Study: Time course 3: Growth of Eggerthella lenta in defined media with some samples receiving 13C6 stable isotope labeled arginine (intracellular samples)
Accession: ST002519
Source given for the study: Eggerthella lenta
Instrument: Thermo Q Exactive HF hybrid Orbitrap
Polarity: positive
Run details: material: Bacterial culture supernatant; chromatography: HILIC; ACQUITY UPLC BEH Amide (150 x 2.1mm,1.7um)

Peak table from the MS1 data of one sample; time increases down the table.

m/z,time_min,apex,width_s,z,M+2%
276.8971,5.41,4.5e4,28,-,-
200.0741,5.41,3.6e4,10,-,-
212.1649,5.41,3.2e4,8,-,-
72.0445,5.41,3.0e4,5,-,-
213.9670,5.41,4.9e4,16,-,-
300.8973,5.41,3.1e4,7,-,-
106.0495,5.41,2.6e4,20,-,-
115.0948,5.43,3.9e4,39,-,-
218.0843,5.43,3.6e4,41,-,-
200.1849,5.43,2.9e4,7,-,-
127.0727,5.43,2.9e4,4,-,-
196.2201,5.44,7.2e4,20,-,-
85.1322,5.44,6.8e4,3,-,-
141.9524,5.45,1.1e5,14,-,-
214.9773,5.45,8.8e4,10,-,-
213.2074,5.45,8.7e4,9,-,-
214.1297,5.45,8.6e4,5,-,-
214.0542,5.45,6.0e4,10,-,-
97.0397,5.45,4.7e4,8,-,-
141.9482,5.45,3.3e4,4,-,-
213.9745,5.46,4.6e4,13,-,-
61.0398,5.47,2.4e5,44,-,-
228.2320,5.47,6.0e4,62,-,-
184.1445,5.47,4.6e4,30,-,-
88.0216,5.47,3.9e4,76,-,-
198.1341,5.47,3.1e4,11,-,-
89.1073,5.47,2.9e4,20,-,-
156.1132,5.47,2.8e4,10,-,-
129.0659,5.48,4.5e4,41,-,-
431.8242,5.48,3.9e4,7,-,-
119.0713,5.48,3.2e4,31,-,-
394.3525,5.48,3.1e4,11,-,-
184.1816,5.48,3.0e4,5,-,-
197.1289,5.48,3.0e4,17,-,-
185.0926,5.48,2.7e4,10,-,-
135.1209,5.48,2.7e4,17,-,-
144.9569,5.48,2.7e4,8,-,-
198.1774,5.49,1.8e5,4,-,-
141.9628,5.49,1.7e5,2,-,-
214.1224,5.49,9.8e4,6,-,-
182.9927,5.49,8.9e4,5,-,-
76.0758,5.49,6.7e4,4,-,-
74.0852,5.50,5.7e4,8,-,-
165.1137,5.50,4.9e4,23,-,-
178.0353,5.50,3.8e4,33,-,-
154.9669,5.50,3.5e4,26,-,-
217.0824,5.50,3.0e4,4,-,-
142.0039,5.51,1.9e5,77,-,-
392.2465,5.51,7.4e4,26,-,-
214.2125,5.51,4.9e4,9,-,-
160.0311,5.51,2.7e4,10,-,-
197.1680,5.52,1.0e5,21,-,-
91.0543,5.52,6.8e4,8,-,-
103.0543,5.52,4.7e4,6,-,-
110.0601,5.52,4.3e4,9,-,-
154.0445,5.52,3.1e4,7,-,-
288.1964,5.52,3.0e4,4,-,-
118.0687,5.54,4.6e4,4,-,-
214.1121,5.55,2.5e5,14,-,-
60.0576,5.55,1.2e5,8,-,-
74.0995,5.55,1.1e5,3,-,-
214.0496,5.55,7.2e4,4,-,-
217.0979,5.55,6.8e4,36,-,-
214.1260,5.55,6.8e4,9,-,-
215.0353,5.55,4.6e4,7,-,-
73.0761,5.56,2.5e5,2,-,-
198.1767,5.56,2.5e5,3,-,-
214.0604,5.56,8.8e4,8,-,-
241.2281,5.56,4.0e4,3,-,-
423.7907,5.56,2.7e4,6,-,-
197.1688,5.57,8.4e4,8,-,-
213.9752,5.57,3.6e4,2,-,-
214.1154,5.57,1.4e5,35,-,-
196.1186,5.57,6.6e4,32,-,-
141.9278,5.57,3.7e4,25,-,-
169.1701,5.57,3.1e4,8,-,-
90.0914,5.58,1.7e5,5,-,-
214.0668,5.58,1.4e5,8,-,-
200.0744,5.58,5.2e4,10,-,-
210.1847,5.58,3.6e4,7,-,-
89.0710,5.58,3.3e4,38,-,-
332.9114,5.58,3.0e4,3,-,-
74.0934,5.60,9.9e4,4,-,-
182.9756,5.60,7.7e4,9,-,-
173.1283,5.60,4.1e4,32,-,-
74.0714,5.60,3.2e4,3,-,-
116.0900,5.60,2.8e4,5,-,-
407.8229,5.60,2.6e4,15,-,-
437.7964,5.61,5.0e4,23,-,-
74.1086,5.61,4.3e4,4,-,-
214.0435,5.61,4.1e4,5,-,-
198.1768,5.62,2.5e5,13,-,-
143.9592,5.62,2.0e5,23,-,-
114.0663,5.62,1.3e5,34,-,-
150.0584,5.62,1.1e5,40,-,-
141.9651,5.62,8.8e4,7,-,-
76.0394,5.62,6.8e4,17,-,-
78.0422,5.62,4.9e4,6,-,-
300.2021,5.62,4.1e4,10,-,-
149.0234,5.62,3.9e4,38,-,-
168.9198,5.62,3.6e4,72,-,-
195.3997,5.62,3.5e4,10,-,-
246.2425,5.62,3.3e4,5,-,-
354.7693,5.62,3.2e4,11,-,-
141.9523,5.63,8.2e4,14,-,-
99.0138,5.63,7.1e4,12,-,-
272.1430,5.63,4.2e4,5,-,-
213.1605,5.63,3.2e4,5,-,-
203.1253,5.63,3.2e4,8,-,-
606.8710,5.63,3.2e4,21,-,-
183.1238,5.63,2.9e4,15,-,-
215.0974,5.64,1.6e5,5,-,-
60.0576,5.64,1.2e5,5,-,-
227.2195,5.64,4.2e4,19,-,-
213.1238,5.64,3.8e4,13,-,-
562.8445,5.64,3.7e4,16,-,-
195.9935,5.64,3.3e4,10,-,-
156.1133,5.64,3.1e4,36,-,-
145.9794,5.64,3.1e4,7,-,-
213.2128,5.65,1.9e5,10,-,-
214.9719,5.65,1.8e5,10,-,-
628.8839,5.65,4.3e4,5,-,-
196.9438,5.65,3.6e4,9,-,-
214.1505,5.65,1.8e5,3,-,-
130.0976,5.65,1.2e5,5,-,-
254.2232,5.65,6.0e4,96,-,-
135.1144,5.65,3.5e4,4,-,-
230.2474,5.65,3.2e4,14,-,-
128.0820,5.65,3.1e4,17,-,-
60.0576,5.66,1.3e5,2,-,-
200.0745,5.66,3.7e4,10,-,-
158.0348,5.68,4.9e4,26,-,-
93.0403,5.68,3.2e4,16,-,-
540.8326,5.68,3.0e4,5,-,-
111.9845,5.68,2.9e4,8,-,-
214.1444,5.69,2.6e5,8,-,-
129.1023,5.69,1.3e5,196,-,-
146.0965,5.69,2.7e4,6,-,-
196.1596,5.70,2.3e5,34,-,-
152.0474,5.70,8.2e4,107,-,-
214.2041,5.70,5.9e4,14,-,-
628.3828,5.70,5.5e4,24,-,-
190.1230,5.70,4.4e4,86,-,-
179.0642,5.70,4.3e4,23,-,-
111.0203,5.70,3.9e4,11,-,-
212.1648,5.70,3.0e4,4,-,-
158.0812,5.70,3.0e4,13,-,-
204.1139,5.70,2.9e4,7,-,-
73.0889,5.70,2.9e4,16,-,-
160.0312,5.70,2.7e4,16,-,-
72.0445,5.70,2.6e4,7,-,-
88.0758,5.71,2.9e5,40,-,-
142.0039,5.71,1.8e5,18,-,-
158.0193,5.71,5.5e4,12,-,-
294.1734,5.71,5.0e4,31,-,-
650.3965,5.71,5.0e4,15,-,-
584.8584,5.71,3.9e4,21,-,-
460.7797,5.71,2.6e4,3,-,-
214.1495,5.72,2.2e5,2,-,-
196.1519,5.72,6.7e4,2,-,-
105.9539,5.73,1.0e5,30,-,-
213.2083,5.73,1.0e5,10,-,-
198.1960,5.73,7.4e4,8,-,-
198.1938,5.73,6.5e4,8,-,-
141.9649,5.73,6.2e4,7,-,-
215.1088,5.73,5.8e4,34,-,-
141.9638,5.73,5.6e4,2,-,-
214.1374,5.73,5.6e4,10,-,-
237.2317,5.73,3.5e4,6,-,-
112.0506,5.73,3.5e4,5,-,-
214.0669,5.74,1.9e5,10,-,-
540.3307,5.74,3.6e4,14,-,-
80.0496,5.74,3.1e4,33,-,-
341.9240,5.74,3.0e4,4,-,-
198.2357,5.74,3.0e4,9,-,-
438.3791,5.74,2.8e4,5,-,-
214.1087,5.75,2.9e5,5,-,-
196.1867,5.75,5.5e4,14,-,-
215.0352,5.75,3.8e4,7,-,-
197.1669,5.76,1.1e5,3,-,-
197.1288,5.77,3.2e4,7,-,-
78.0422,5.79,5.0e4,6,-,-
214.2104,5.79,4.6e4,4,-,-
60.0576,5.80,1.3e5,8,-,-
214.0412,5.80,4.7e4,10,-,-
213.9671,5.80,4.0e4,16,-,-
169.1700,5.80,3.1e4,6,-,-
404.8161,5.80,3.0e4,16,-,-
87.0442,5.80,2.7e4,6,-,-
196.1615,5.81,1.8e5,9,-,-
216.0734,5.81,4.1e4,11,-,-
217.0826,5.81,3.1e4,10,-,-
464.7575,5.81,2.9e4,4,-,-
214.1189,5.82,1.1e5,7,-,-
161.0264,5.82,2.8e4,12,-,-
74.0991,5.83,8.1e4,5,-,-
214.0518,5.83,6.5e4,6,-,-
217.0979,5.83,6.1e4,23,-,-
196.2196,5.83,6.1e4,15,-,-
158.0242,5.84,1.3e5,4,-,-
197.1678,5.84,9.1e4,8,-,-
214.1224,5.85,9.7e4,14,-,-
214.0586,5.86,1.0e5,16,-,-
196.1519,5.86,7.1e4,12,-,-
214.0539,5.86,6.7e4,3,-,-
197.1653,5.86,2.6e4,3,-,-
214.0469,5.87,6.0e4,9,-,-
231.1026,5.87,5.9e4,5,-,-
173.1283,5.87,3.8e4,8,-,-
196.1207,5.88,6.5e4,12,-,-
178.1594,5.88,2.9e4,14,-,-
158.0195,5.89,5.4e4,20,-,-
241.2279,5.89,5.3e4,15,-,-
227.2196,5.89,3.9e4,5,-,-
106.0499,5.89,2.9e4,15,-,-
200.1640,5.90,4.4e4,71,-,-
324.1841,5.90,4.1e4,20,-,-
99.0138,5.90,3.0e4,10,-,-
157.1701,5.90,2.7e4,24,-,-
213.2132,5.91,1.4e5,15,-,-
198.1961,5.91,7.8e4,37,-,-
159.0266,5.91,5.1e4,14,-,-
151.0966,5.91,4.0e4,3,-,-
154.1228,5.91,2.9e4,16,-,-
176.1438,5.91,2.7e4,10,-,-
144.0811,5.91,2.7e4,10,-,-
195.4000,5.91,2.6e4,5,-,-
157.0196,5.92,3.5e4,17,-,-
437.7961,5.92,2.9e4,7,-,-
65.0262,5.92,2.7e4,6,-,-
198.1338,5.93,2.8e4,15,-,-
74.0941,5.94,1.2e5,5,-,-
214.1264,5.94,5.9e4,6,-,-
194.1387,5.94,4.0e4,27,-,-
145.1053,5.96,2.6e4,13,-,-
215.1026,5.97,1.2e5,24,-,-
158.1653,5.97,9.1e4,48,-,-
198.1939,5.97,8.1e4,9,-,-
93.0739,5.97,7.0e4,23,-,-
91.0586,5.97,2.9e4,5,-,-
198.2364,5.97,2.9e4,18,-,-
160.9695,5.97,2.7e4,4,-,-
314.8501,5.98,1.0e5,50,-,-
100.9322,5.98,7.0e4,14,-,-
240.2067,5.98,6.7e4,23,-,-
196.2204,5.98,6.4e4,14,-,-
118.0691,5.98,5.8e4,10,-,-
320.8844,5.98,4.0e4,53,-,-
117.1104,5.98,3.2e4,52,-,-
73.0889,5.98,3.1e4,5,-,-
288.1960,5.98,2.9e4,3,-,-
119.0713,5.98,2.7e4,15,-,-
214.1468,5.99,3.2e5,20,-,-
159.1494,5.99,1.1e5,4,-,-
197.1678,5.99,1.0e5,8,-,-
200.0742,5.99,4.3e4,14,-,-
540.3312,5.99,3.6e4,12,-,-
195.9936,5.99,3.5e4,9,-,-
158.0813,5.99,3.0e4,19,-,-
183.9816,5.99,2.7e4,10,-,-
214.1122,6.00,2.1e5,11,-,-
196.1528,6.00,6.7e4,24,-,-
213.9750,6.00,5.0e4,16,-,-
241.2280,6.00,3.7e4,8,-,-
144.1384,6.00,3.1e4,39,-,-
394.3519,6.00,2.7e4,11,-,-
214.1290,6.01,6.3e4,4,-,-
196.1895,6.01,3.8e4,11,-,-
165.1137,6.01,3.1e4,8,-,-
84.0809,6.02,9.2e4,11,-,-
208.1698,6.02,3.5e4,14,-,-
214.0297,6.03,2.3e5,5,-,-
196.1803,6.03,2.1e5,48,-,-
214.0636,6.03,1.3e5,14,-,-
197.1676,6.03,1.1e5,7,-,-
562.3433,6.03,5.6e4,14,-,-
106.0497,6.03,3.4e4,7,-,-
214.1190,6.04,1.3e5,5,-,-
371.3160,6.04,4.6e4,50,-,-
158.0348,6.04,4.5e4,15,-,-
215.1508,6.04,4.2e4,33,-,-
103.1311,6.04,3.6e4,7,-,-
144.9855,6.04,3.5e4,7,-,-
173.1283,6.04,3.4e4,5,-,-
89.1073,6.04,3.3e4,12,-,-
154.9669,6.04,3.2e4,27,-,-
89.9399,6.04,2.8e4,17,-,-
188.1290,6.04,2.7e4,6,-,-
265.1774,6.05,9.4e4,18,-,-
606.8711,6.05,3.5e4,8,-,-
181.9929,6.05,3.1e4,6,-,-
584.8584,6.06,4.0e4,12,-,-
198.1789,6.06,3.9e4,6,-,-
188.9792,6.06,3.0e4,4,-,-
272.1429,6.06,2.8e4,12,-,-
214.0325,6.07,3.0e5,10,1,-
214.1441,6.07,1.8e5,4,-,-
258.1269,6.07,7.8e4,39,-,-
354.7692,6.07,4.7e4,33,-,-
536.1654,6.07,3.8e4,21,-,-
195.1857,6.07,3.6e4,7,-,-
171.1128,6.07,2.8e4,12,-,-
140.0821,6.07,2.7e4,7,-,-
235.1186,6.10,1.4e5,4,-,-
225.2047,6.10,3.6e4,10,-,-
628.8839,6.10,3.3e4,11,-,-
237.2317,6.10,3.2e4,4,-,-
160.0310,6.10,2.7e4,15,-,-
276.8971,6.10,3.9e4,6,-,-
304.8924,6.10,3.4e4,7,-,-
70.0652,6.12,3.2e5,22,-,-
198.1768,6.12,2.6e5,11,-,-
197.1681,6.12,1.0e5,16,-,-
223.0543,6.12,4.5e4,56,-,-
214.2119,6.12,4.0e4,8,-,-
217.0825,6.12,3.2e4,7,-,-
288.1964,6.12,3.1e4,7,-,-
125.9865,6.12,2.9e4,14,-,-
88.0888,6.12,2.9e4,14,-,-
120.1035,6.13,1.8e5,107,-,-
84.0809,6.13,8.9e4,19,-,-
98.0965,6.13,8.7e4,53,-,-
146.0813,6.13,8.2e4,56,-,-
196.1501,6.13,4.7e4,9,-,-
196.9435,6.13,3.1e4,5,-,-
144.9856,6.13,3.0e4,6,-,-
154.0445,6.13,2.7e4,25,-,-
196.1199,6.13,6.5e4,20,-,-
96.0444,6.13,5.8e4,36,-,-
295.8711,6.13,3.6e4,13,-,-
198.1344,6.13,3.5e4,17,-,-
201.9916,6.13,2.8e4,9,-,-
214.1222,6.14,5.8e4,3,-,-
198.1739,6.14,5.2e4,4,-,-
300.2021,6.14,2.7e4,6,-,-
214.1499,6.15,2.2e5,12,-,-
219.0481,6.15,6.0e4,35,-,-
93.0403,6.15,2.7e4,4,-,-
74.0939,6.17,9.7e4,7,-,-
116.0818,6.17,9.4e4,3,-,-
196.2192,6.17,6.0e4,7,-,-
118.0704,6.17,2.6e4,4,-,-
209.9458,6.18,5.0e4,90,-,-
214.0451,6.18,4.0e4,4,-,-
310.1683,6.18,3.9e4,22,-,-
91.0417,6.18,3.1e4,12,-,-
326.9201,6.18,2.7e4,7,-,-
214.1339,6.20,6.4e4,11,-,-
200.0742,6.20,6.2e4,15,-,-
158.0341,6.20,4.1e4,5,-,-
159.0266,6.20,4.1e4,10,-,-
214.3125,6.20,3.3e4,9,-,-
650.3954,6.20,2.9e4,9,-,-
181.0259,6.21,1.9e5,2,-,-
255.2185,6.21,1.1e5,4,-,-
273.1379,6.21,7.2e4,2,-,-
179.0356,6.21,6.8e4,2,-,-
271.4608,6.21,5.5e4,4,-,-
271.4518,6.21,4.3e4,3,-,-
157.0196,6.21,2.6e4,7,-,-
287.2441,6.22,6.8e4,4,-,-
90.0550,6.23,3.1e5,8,-,-
85.0761,6.23,1.7e5,42,-,-
214.0588,6.23,1.1e5,12,-,-
214.2101,6.23,4.5e4,6,-,-
343.2121,6.23,4.3e4,36,-,-
462.1469,6.23,3.9e4,66,-,-
179.0643,6.23,2.6e4,17,-,-
214.0671,6.24,2.5e5,12,-,-
154.1227,6.24,2.8e4,3,-,-
61.0529,6.25,2.4e5,4,-,-
74.0943,6.25,1.1e5,3,-,-
233.1219,6.25,5.7e4,17,-,-
437.1792,6.25,3.1e4,88,-,-
198.1597,6.25,2.9e4,5,-,-
130.9666,6.25,2.6e4,14,-,-
361.9081,6.25,2.6e4,5,-,-
214.0352,6.26,2.0e5,4,-,-
145.1336,6.26,2.9e4,7,-,-
214.1156,6.27,1.7e5,12,-,-
196.2206,6.27,6.1e4,61,-,-
169.1701,6.27,3.6e4,56,-,-
194.1387,6.27,3.5e4,16,-,-
540.3311,6.27,3.4e4,4,-,-
181.1700,6.27,3.0e4,5,-,-
176.1438,6.27,2.7e4,6,-,-
225.2051,6.27,2.6e4,11,-,-
60.0639,6.28,2.4e5,6,-,-
213.2130,6.28,1.5e5,10,-,-
76.0758,6.28,1.2e5,4,-,-
196.9433,6.28,3.0e4,6,-,-
154.0446,6.28,2.7e4,7,-,-
606.3700,6.29,6.0e4,23,-,-
78.0422,6.29,5.5e4,2,-,-
233.1218,6.29,5.1e4,11,-,-
345.8484,6.29,3.0e4,7,-,-
149.0234,6.29,3.0e4,22,-,-
178.1595,6.29,2.9e4,15,-,-
196.1504,6.30,4.1e4,15,-,-
354.7697,6.30,3.7e4,16,-,-
